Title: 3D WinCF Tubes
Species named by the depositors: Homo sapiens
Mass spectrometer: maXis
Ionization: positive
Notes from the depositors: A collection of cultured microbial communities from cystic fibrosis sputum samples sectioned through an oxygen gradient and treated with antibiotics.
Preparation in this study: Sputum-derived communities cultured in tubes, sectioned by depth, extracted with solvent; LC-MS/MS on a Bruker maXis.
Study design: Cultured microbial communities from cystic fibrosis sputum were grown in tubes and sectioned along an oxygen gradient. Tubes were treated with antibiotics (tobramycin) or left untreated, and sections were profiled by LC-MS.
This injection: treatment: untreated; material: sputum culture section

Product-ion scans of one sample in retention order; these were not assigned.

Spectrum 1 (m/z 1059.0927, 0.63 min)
(84.0810,8); (114.8872,11); (121.0601,100); (122.0661,9); (138.0876,45); (138.1168,7); (139.0894,12); (175.1108,6); (197.8640,8); (922.0013,10); (922.9886,5)

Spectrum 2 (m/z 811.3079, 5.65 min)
(184.0679,5); (281.0605,6); (290.2496,6); (406.8695,5); (409.1667,6); (425.1337,100); (426.1382,24); (427.1349,19); (447.0646,5); (532.5742,6); (647.2711,5); (678.5781,5); (680.5110,5); (723.9078,6)

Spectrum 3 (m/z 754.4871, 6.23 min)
(218.9127,6); (302.9683,7); (335.1689,6); (437.1910,100); (437.2756,8); (438.1939,28); (448.1755,6); (453.1511,11); (477.1502,6); (484.2940,6); (494.9344,7); (513.1160,8); (525.9526,6); (602.2949,6)

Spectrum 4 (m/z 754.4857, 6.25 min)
(184.0687,44); (274.9885,9); (293.1189,9); (364.1995,8); (391.2363,7); (437.0260,9); (437.1923,100); (438.1933,34); (439.1998,9); (453.1609,8); (458.9460,8); (474.2670,8); (585.0231,8); (658.2986,8)

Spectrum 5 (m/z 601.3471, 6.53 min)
(91.0523,7); (125.0939,5); (146.9800,6); (174.2180,5); (216.0632,5); (322.2686,15); (323.1567,100); (323.2737,6); (324.1602,31); (325.1706,9); (339.2867,12); (340.2984,5); (456.3477,6); (485.2485,8)

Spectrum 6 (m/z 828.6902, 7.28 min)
(184.0695,100); (252.2621,19); (264.2681,52); (299.0634,13); (444.3322,14); (478.2704,17); (618.6152,16); (630.6180,57); (631.6182,23); (648.6312,27); (649.5000,17); (687.6204,23); (689.6490,17); (690.6595,17)

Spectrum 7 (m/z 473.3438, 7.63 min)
(121.0077,10); (151.0788,10); (163.1075,10); (169.0872,10); (184.0693,21); (197.0039,10); (197.0745,10); (199.0124,10); (213.0350,10); (213.0785,11); (289.0086,12); (303.1971,12); (345.2414,11); (473.3441,100)

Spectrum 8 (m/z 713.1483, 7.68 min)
(131.0849,11); (185.0717,10); (199.1185,12); (229.1115,12); (231.0811,12); (349.1597,11); (413.8281,13); (417.1568,13); (432.9787,10); (530.2346,12); (575.5050,100); (576.5040,34); (577.5106,10); (603.0849,11)

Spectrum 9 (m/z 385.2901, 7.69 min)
(96.0707,11); (103.0501,8); (109.0853,12); (114.0857,9); (143.0784,10); (195.1746,10); (222.1185,11); (223.1389,10); (236.1243,9); (271.9768,10); (322.1554,9); (324.3246,37); (325.3215,23); (385.2886,100)

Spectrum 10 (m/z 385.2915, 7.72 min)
(81.0642,8); (95.0795,8); (99.0415,7); (109.0621,7); (140.0626,7); (210.0997,8); (218.0986,7); (267.2634,10); (324.3215,22); (325.3274,11); (326.3221,7); (340.2907,7); (367.7704,7); (385.2892,100)

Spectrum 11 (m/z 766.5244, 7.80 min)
(164.0072,19); (184.0686,100); (467.3740,20); (468.3784,24); (507.4041,71); (508.4121,19); (587.4670,19); (589.4755,30); (590.4768,36); (607.4850,34); (608.4978,17); (625.5149,43); (627.5356,60); (628.5394,29)

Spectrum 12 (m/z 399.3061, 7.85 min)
(95.0448,16); (124.9894,15); (132.1046,16); (135.0062,18); (140.9984,18); (156.0934,20); (157.1084,20); (178.0091,18); (184.0701,22); (185.1100,16); (231.1688,15); (253.1933,16); (363.3241,21); (399.3053,100)
